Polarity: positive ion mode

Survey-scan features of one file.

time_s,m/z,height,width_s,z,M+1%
347,434.265,6.4e3,2,-,-
347,266.280,5.5e3,3,-,-
348,605.548,5.3e3,70,-,-
348,476.312,4.8e3,4,-,-
348,494.549,2.5e4,3,1,5
348,258.650,8.2e3,4,2,40
348,595.264,6.9e3,4,1,30
348,275.644,6.4e3,9,2,28
348,300.626,4.7e3,5,-,-
348,578.276,2.0e4,4,1,28
348,308.616,1.2e4,4,2,33
349,304.298,3.2e4,3,1,21
349,258.278,1.2e4,3,1,15
350,255.193,2.7e4,3,-,-
350,260.638,5.3e3,3,-,-
350,126.988,4.5e3,3,-,-
350,482.322,2.2e4,3,1,22
350,518.318,3.8e3,7,-,-
351,498.354,1.3e4,3,1,23
351,277.236,8.6e3,3,1,17
351,256.299,6.3e3,3,-,-
351,322.291,5.8e3,3,-,-
351,126.990,4.8e3,16,-,-
352,343.245,2.8e4,3,1,16
352,527.132,8.4e3,2,1,27
352,265.213,4.5e3,3,-,-
352,366.318,3.9e3,3,-,-
352,511.157,1.5e4,3,1,24
352,321.261,1.3e4,3,-,-
352,239.966,7.1e3,24,-,-
352,284.292,1.4e4,3,1,18
352,659.248,4.6e3,5,1,30
353,245.615,4.5e3,4,-,-
353,218.151,3.9e3,13,-,-
353,478.293,3.3e4,3,1,23
353,337.273,1.7e4,3,1,21
353,415.351,1.2e4,3,1,24
353,526.295,6.7e3,4,1,26
353,473.196,5.6e3,3,-,-
353,500.270,4.3e3,3,-,-
353,355.207,3.8e3,3,-,-
354,391.243,5.2e3,8,1,28
354,502.292,2.5e4,3,1,23
354,361.274,1.3e4,5,1,25
354,497.198,4.3e3,2,1,24
354,361.270,1.2e4,5,1,26
354,568.340,9.3e3,2,1,32
354,604.289,8.3e3,3,1,34
354,271.660,6.1e3,2,2,42
354,215.092,6.0e3,68,-,-
354,319.194,4.3e3,3,-,-
355,542.319,2.6e4,3,1,27
355,321.620,5.3e3,3,-,-
355,520.575,3.8e3,2,-,-
355,240.099,6.1e3,4,-,-
355,442.350,3.3e4,3,1,23
355,291.646,2.2e4,3,2,30
355,566.321,9.7e3,3,1,28
356,291.192,5.6e3,3,-,-
356,399.769,5.4e3,31,2,50
356,440.276,1.4e4,3,1,22
357,302.616,6.3e3,3,-,-
357,583.271,3.9e3,3,-,-
358,566.276,9.8e3,2,1,31
358,482.551,8.7e3,2,-,-
358,369.350,9.0e3,57,-,-
358,503.186,3.9e3,2,-,-
358,236.999,4.6e3,9,-,-
359,504.305,2.9e4,4,1,21
359,442.355,4.6e3,3,-,-
359,635.248,4.1e3,7,1,27
359,303.648,2.6e4,3,2,29
359,579.291,5.0e3,6,-,-
360,516.238,3.0e4,3,1,22
360,590.320,2.7e4,2,1,27
360,524.275,9.2e3,3,-,-
360,540.237,6.4e3,2,-,-
360,337.273,3.0e4,3,1,21
360,478.514,3.0e4,3,-,-
360,460.279,2.4e4,3,1,23
360,455.185,1.6e4,3,1,21
360,479.185,1.5e4,3,-,-
360,361.272,1.3e4,5,1,26
360,497.197,1.3e4,3,1,23
360,457.399,1.2e4,3,1,31
360,270.622,1.1e4,2,2,27
360,457.227,7.2e3,3,-,-
360,250.634,6.9e3,3,2,40
360,782.566,4.9e3,3,-,-
360,496.214,3.8e3,4,-,-
360,659.249,2.1e4,6,1,25
360,518.291,1.7e4,2,2,57
360,530.288,9.1e3,3,2,65
360,349.101,5.3e3,7,2,36
361,188.918,1.5e4,2,-,-
361,231.907,1.0e4,7,-,-
361,132.052,4.1e3,3,-,-
361,330.126,2.4e4,5,2,36
361,643.280,2.1e4,5,1,30
361,319.193,7.7e3,4,-,-
361,508.341,6.0e3,3,-,-
361,651.296,4.4e3,3,-,-
361,544.576,3.2e4,3,-,-
361,321.624,3.1e4,3,2,35
361,542.558,3.0e4,2,-,-
361,483.248,2.9e4,3,-,-
361,551.312,2.6e4,2,2,54
361,621.287,2.5e4,4,1,22
361,628.291,2.0e4,4,1,28
361,627.298,2.0e4,4,-,-
361,582.296,1.2e4,3,1,20
361,313.634,1.2e4,4,2,43
361,283.657,1.1e4,3,2,44
361,184.072,1.0e4,2,-,-
361,589.793,1.0e4,3,1,19
361,333.624,8.7e3,4,2,42
361,588.312,8.6e3,4,1,34
361,550.300,6.5e3,2,2,54
361,372.528,4.7e3,3,3,66
361,563.310,4.5e3,3,-,-
361,343.194,3.9e3,4,-,-
361,610.308,3.9e3,3,1,32
362,507.244,8.3e3,3,-,-
362,581.802,4.9e3,3,-,-
362,531.831,4.8e3,3,-,-
362,626.272,4.4e3,3,-,-
362,327.079,5.9e3,2,1,21
362,308.622,3.9e3,4,2,35
362,458.262,4.0e3,4,-,-
363,431.186,5.2e3,4,-,-
363,237.002,4.4e3,3,-,-
363,480.337,3.8e3,2,-,-
364,570.353,5.9e3,3,1,31
365,330.336,1.3e4,3,1,21
365,399.767,5.6e3,3,2,45
365,255.945,8.3e3,6,-,-
365,386.325,9.9e3,3,1,27
366,239.962,6.6e3,3,-,-
366,616.345,4.9e3,4,-,-
366,126.992,4.3e3,13,-,-
366,81.520,2.2e4,119,-,-
366,466.292,2.4e4,3,1,21
366,184.002,1.0e4,6,-,-
366,125.087,4.7e3,5,-,-
367,332.333,4.3e3,3,-,-
367,419.185,3.9e3,3,-,-
367,235.166,1.9e4,2,-,-
367,468.344,7.3e3,3,1,30
367,231.621,6.2e3,3,-,-
367,446.262,4.1e3,3,-,-
368,376.332,6.1e3,3,1,21
368,298.347,4.8e3,3,1,23
368,273.646,1.9e4,3,2,29
368,528.308,1.4e4,3,1,28
368,236.999,4.2e3,5,-,-
368,125.082,4.0e3,5,-,-
369,286.310,2.6e4,3,1,19
369,530.319,1.5e4,3,1,23
369,449.197,1.5e4,3,1,18
369,246.623,3.1e4,3,2,23
369,476.273,2.4e4,3,1,23
369,492.241,1.7e4,3,1,18
369,268.301,1.4e4,3,-,-
369,304.654,1.2e4,3,2,39
369,506.361,4.8e3,4,-,-
370,279.233,1.9e4,4,-,-
370,592.336,1.3e4,2,1,35
370,546.353,1.3e4,3,-,-
370,484.280,4.8e3,3,1,29
370,250.627,4.5e3,4,-,-
370,568.334,4.3e3,3,-,-
370,494.289,9.3e3,3,2,52
370,259.658,7.2e3,2,-,-
370,502.345,5.9e3,3,-,-
370,557.798,3.9e3,3,2,74
370,618.245,3.8e3,3,-,-
370,309.625,3.3e4,3,2,28
370,603.297,3.2e4,3,1,26
370,518.554,2.9e4,3,-,-
370,240.099,2.5e4,3,-,-
370,597.282,2.3e4,3,1,27
370,496.859,2.2e4,2,1,39
370,268.660,1.9e4,3,-,-
370,459.248,1.9e4,3,-,-
370,336.221,1.7e4,3,1,19
370,301.634,1.2e4,3,2,37
370,280.170,1.1e4,3,2,41
370,295.193,8.8e3,4,-,-
370,318.621,6.7e3,3,-,-
370,269.647,5.9e3,2,-,-
370,586.306,5.7e3,3,1,41
370,356.528,4.5e3,3,3,56
370,665.259,4.5e3,4,1,37
370,497.972,4.1e3,2,-,-
370,460.257,4.0e3,2,-,-
371,276.654,1.8e4,4,2,28
371,564.314,9.4e3,3,1,40
371,295.197,8.0e3,2,-,-
371,424.341,5.7e3,3,1,29
371,507.325,5.5e3,2,2,68
371,318.118,5.4e3,4,-,-
371,354.231,3.9e3,2,-,-
371,426.346,5.3e3,3,1,30
371,758.567,3.8e3,106,-,-
372,229.139,4.1e3,22,-,-
373,115.962,6.5e3,123,-,-
373,99.512,4.6e3,49,-,-
373,184.984,4.2e3,50,-,-
373,332.328,1.0e4,3,1,28
373,491.243,3.8e3,13,-,-
373,255.942,8.2e3,6,-,-
373,125.085,4.9e3,8,-,-
373,605.552,4.8e3,5,-,-
373,225.911,4.4e3,12,-,-
374,255.945,8.2e3,3,-,-
374,399.770,6.1e3,11,2,45
374,337.273,4.5e3,3,1,32
374,301.075,4.1e3,9,-,-
374,478.321,3.4e4,2,1,30
374,398.327,6.9e3,4,1,26
374,371.266,5.7e3,34,-,-
374,231.907,4.7e3,5,-,-
374,217.104,4.2e3,7,-,-
374,303.231,2.4e4,3,1,21
374,285.221,4.4e3,3,-,-
374,359.188,4.2e3,3,1,26
375,124.086,3.3e4,76,-,-
375,504.308,3.0e4,3,1,24
375,435.284,6.9e3,17,-,-
375,90.506,1.3e4,49,-,-
375,91.504,5.6e3,48,-,-
375,796.536,1.1e4,3,1,41
375,642.361,8.8e3,4,1,30
375,630.307,5.5e3,3,-,-
375,250.627,4.6e3,3,-,-
375,284.665,3.8e3,2,-,-
375,319.651,4.2e3,3,-,-
375,780.543,4.0e3,2,-,-
376,782.566,1.4e4,2,1,47
376,291.252,3.0e4,2,1,13
376,538.244,2.0e4,2,1,30
376,336.309,1.9e4,2,1,18
376,600.351,1.8e4,3,1,25
376,757.469,1.2e4,4,-,-
376,555.233,1.1e4,2,-,-
376,265.596,9.6e3,3,-,-
376,151.095,8.9e3,2,-,-
376,725.552,7.2e3,2,1,36
376,560.223,7.0e3,3,-,-
376,808.581,5.9e3,2,1,47
376,329.208,5.6e3,3,-,-
376,519.802,5.4e3,2,-,-
376,380.336,5.0e3,3,-,-
376,512.208,3.9e3,2,-,-
376,357.260,3.5e4,3,1,17
376,255.628,2.9e4,3,2,21
376,335.278,2.4e4,3,-,-
376,603.295,1.7e4,2,-,-
376,492.742,1.2e4,3,-,-
376,288.600,1.0e4,2,-,-
376,484.253,9.7e3,1,2,56
376,718.879,7.1e3,2,2,73
376,375.201,5.1e3,4,-,-
376,353.163,4.9e3,3,2,37
377,282.277,2.3e4,3,-,-
377,490.221,2.3e4,3,1,25
377,433.230,1.9e4,3,1,23
377,472.214,1.4e4,3,-,-
377,436.495,1.2e4,2,-,-
377,465.277,1.1e4,2,2,64
377,510.211,9.6e3,3,-,-
377,929.548,9.2e3,3,1,49
377,431.186,8.7e3,3,-,-
377,476.497,6.5e3,2,-,-
377,467.206,5.9e3,3,-,-
377,248.620,4.2e3,3,-,-
377,691.463,4.0e3,3,-,-
377,884.471,3.8e3,2,1,50
377,907.573,1.8e4,2,1,42
377,259.147,1.6e4,2,-,-
377,393.239,9.3e3,3,-,-
377,450.359,9.2e3,3,1,29
377,505.781,6.2e3,3,-,-
377,713.442,3.4e4,3,1,34
377,513.261,3.0e4,2,2,38
377,739.904,1.6e4,2,2,67
377,342.511,5.5e3,3,3,55
377,731.915,5.1e3,2,2,83
377,744.957,4.8e3,2,2,94
378,472.768,1.6e4,3,-,-
378,993.122,1.4e4,3,1,41
378,494.517,1.1e4,2,-,-
378,463.762,1.1e4,3,2,42
378,792.431,8.7e3,3,2,68
378,988.067,8.4e3,2,-,-
378,540.317,6.5e3,3,-,-
378,729.420,4.3e3,3,-,-
378,464.773,4.2e3,3,-,-
378,979.579,4.1e3,2,2,133
378,544.764,3.8e3,2,-,-
378,971.591,1.8e4,3,1,57
378,752.942,1.6e4,3,2,72
378,482.736,1.3e4,4,1,21
378,760.928,8.0e3,3,2,74
378,981.628,7.0e3,2,2,134
378,660.491,6.0e3,2,1,38
378,506.275,5.1e3,3,-,-
378,136.930,5.1e3,5,-,-
378,990.614,4.4e3,2,-,-
378,161.978,3.9e3,5,-,-
378,503.280,2.0e4,3,-,-
378,990.119,8.6e3,2,-,-
378,647.436,7.2e3,5,1,40
378,685.389,6.5e3,3,-,-
378,837.841,6.4e3,2,3,113
378,296.056,6.0e3,4,-,-
378,832.853,3.9e3,2,-,-
379,502.107,3.0e4,2,-,-
379,499.471,2.3e4,3,-,-
379,499.581,2.2e4,3,-,-
379,177.956,1.8e4,6,-,-
379,992.241,1.7e4,2,-,-
379,260.156,1.3e4,3,1,15
379,992.112,1.1e4,1,-,-
379,992.396,8.6e3,2,-,-
379,926.517,8.4e3,3,1,50
379,159.946,7.8e3,5,-,-
379,336.220,6.7e3,4,-,-
379,641.369,6.6e3,3,-,-
379,200.974,4.9e3,3,-,-
379,275.134,3.9e3,3,-,-
379,259.658,3.4e4,3,2,40
379,500.854,3.2e4,3,-,-
379,444.366,2.1e4,3,1,28
379,517.313,1.9e4,3,2,37
379,763.263,1.7e4,2,2,84
379,599.690,1.5e4,2,-,-
379,500.980,9.1e3,2,-,-
379,342.335,9.0e3,4,-,-
379,516.047,8.7e3,3,-,-
379,291.616,7.9e3,4,2,28
379,275.634,7.9e3,4,-,-
379,997.670,7.7e3,4,-,-
379,260.658,7.5e3,4,2,25
379,507.553,7.0e3,2,-,-
379,641.361,6.9e3,3,-,-
379,603.411,6.7e3,5,-,-
379,478.552,6.7e3,2,-,-
379,298.143,6.0e3,4,-,-
379,268.824,5.5e3,3,-,-
379,523.798,5.4e3,3,-,-
379,516.643,4.5e3,3,3,71
379,525.299,2.1e4,3,2,36
379,258.643,1.9e4,3,-,-
379,518.732,1.6e4,5,-,-
379,771.966,1.4e4,3,2,88
379,297.145,1.3e4,4,2,28
379,534.790,1.2e4,4,-,-
379,521.638,1.1e4,3,3,76
379,485.778,1.1e4,4,-,-
379,268.318,8.9e3,4,-,-
379,543.273,8.0e3,3,2,56
379,796.971,7.5e3,3,-,-
379,730.401,7.0e3,3,2,75
379,566.299,6.9e3,4,-,-
379,483.240,5.6e3,4,-,-
379,314.031,5.2e3,5,-,-
380,564.314,2.3e4,5,1,32
380,289.177,1.9e4,5,2,48
380,351.202,1.4e4,4,3,71
380,374.189,1.3e4,4,2,37
380,277.665,1.1e4,4,2,43
380,805.465,1.0e4,4,2,84
380,148.531,7.1e3,5,-,-
380,140.543,6.8e3,4,-,-
380,564.773,5.4e3,4,-,-
380,290.176,4.7e3,5,-,-
380,362.518,4.3e3,3,3,63
380,482.310,4.3e3,4,-,-
380,681.422,4.2e3,3,3,125
380,218.983,3.9e3,5,-,-
380,552.260,3.9e3,4,-,-
380,765.979,3.2e4,4,2,88
380,775.984,2.1e4,3,2,81
380,502.281,1.8e4,3,-,-
380,557.798,1.4e4,4,2,52
380,797.475,1.4e4,4,2,83
380,565.783,1.3e4,4,1,18
380,557.290,7.2e3,4,-,-
380,595.262,6.8e3,5,-,-
380,768.002,6.2e3,3,2,71
380,553.794,4.5e3,4,-,-
380,602.273,7.4e3,6,-,-
380,788.985,6.9e3,4,2,104
380,535.790,3.9e3,3,-,-
381,301.634,1.7e4,6,2,40
381,240.099,1.1e4,4,-,-
381,318.616,8.3e3,7,2,35
381,778.986,5.1e3,1,1,55
381,299.166,4.6e3,4,-,-
